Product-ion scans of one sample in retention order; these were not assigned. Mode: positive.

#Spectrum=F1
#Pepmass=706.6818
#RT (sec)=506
m/z;Intensity
59.0638;81
184.0710;50
185.0808;6
512.4436;68
512.4750;17
630.5986;13
648.6066;26
706.6793;999

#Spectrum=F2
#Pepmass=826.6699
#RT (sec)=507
m/z;Intensity
184.0736;187
654.6095;61
768.5811;16
778.6044;113
815.6937;457
816.6973;10
826.6657;999

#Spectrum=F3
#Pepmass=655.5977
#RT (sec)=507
m/z;Intensity
59.0631;212
355.2709;28
355.2918;39
355.3211;39
356.2807;40
382.3022;31
410.3390;37
550.4877;54
550.5150;26
619.6252;44
620.5505;42
620.5751;132
637.6216;152
655.5902;999

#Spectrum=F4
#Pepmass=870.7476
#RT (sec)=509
m/z;Intensity
59.0626;24
184.0732;126
632.6317;45
794.6913;86
811.6069;17
812.6131;791
812.7089;24
837.6657;32
838.6839;28
870.7486;999

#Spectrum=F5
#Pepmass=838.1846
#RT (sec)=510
m/z;Intensity
614.6265;27
654.6117;792
655.6169;64
778.6048;999
779.6038;147
838.1812;78

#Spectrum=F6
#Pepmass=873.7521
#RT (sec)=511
m/z;Intensity
184.0734;146
815.6976;999
873.7504;143

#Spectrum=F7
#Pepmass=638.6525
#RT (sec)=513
m/z;Intensity
59.0630;114
223.0517;22
271.2087;14
279.1207;21
339.2877;105
341.3008;20
509.1870;42
565.2422;39
603.5292;316
620.6074;50
620.6320;17
621.3115;265
621.5435;17
638.6498;999

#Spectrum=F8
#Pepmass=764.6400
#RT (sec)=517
m/z;Intensity
59.0622;465
184.0730;407
185.0745;117
340.2864;59
369.3529;124
528.4595;164
579.5302;999
605.5682;79
623.4980;134
686.5331;141
704.5389;256
705.4543;57
705.4937;171
723.3854;173

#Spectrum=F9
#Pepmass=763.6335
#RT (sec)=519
m/z;Intensity
59.0638;257
184.0740;999
185.0744;186
281.0559;109
283.0516;126
358.0745;62
371.0587;146
431.0909;63
506.1127;313
508.1018;176
644.6333;66
646.6359;110
648.6467;83
703.5616;52

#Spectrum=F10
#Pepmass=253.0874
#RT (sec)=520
m/z;Intensity
59.0636;402
88.9389;24
116.9687;635
134.9780;58
152.9898;26
195.0377;999
253.0908;102

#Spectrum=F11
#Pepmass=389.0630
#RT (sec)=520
m/z;Intensity
116.9685;262
134.9787;42
195.0364;999
371.0545;216
389.0652;66

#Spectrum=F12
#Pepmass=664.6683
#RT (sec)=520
m/z;Intensity
59.0625;119
266.2844;8
278.2805;38
279.2881;41
280.2912;15
297.3035;9
496.2646;6
606.6042;10
606.6373;6
608.3940;22
629.5441;49
646.6411;208
647.5458;25
664.6663;999

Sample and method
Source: Homo sapiens
Method: positive mode
Time: 3 months
Clinical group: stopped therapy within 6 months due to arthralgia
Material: serum
Treatment: aromatase inhibitor therapy
Project: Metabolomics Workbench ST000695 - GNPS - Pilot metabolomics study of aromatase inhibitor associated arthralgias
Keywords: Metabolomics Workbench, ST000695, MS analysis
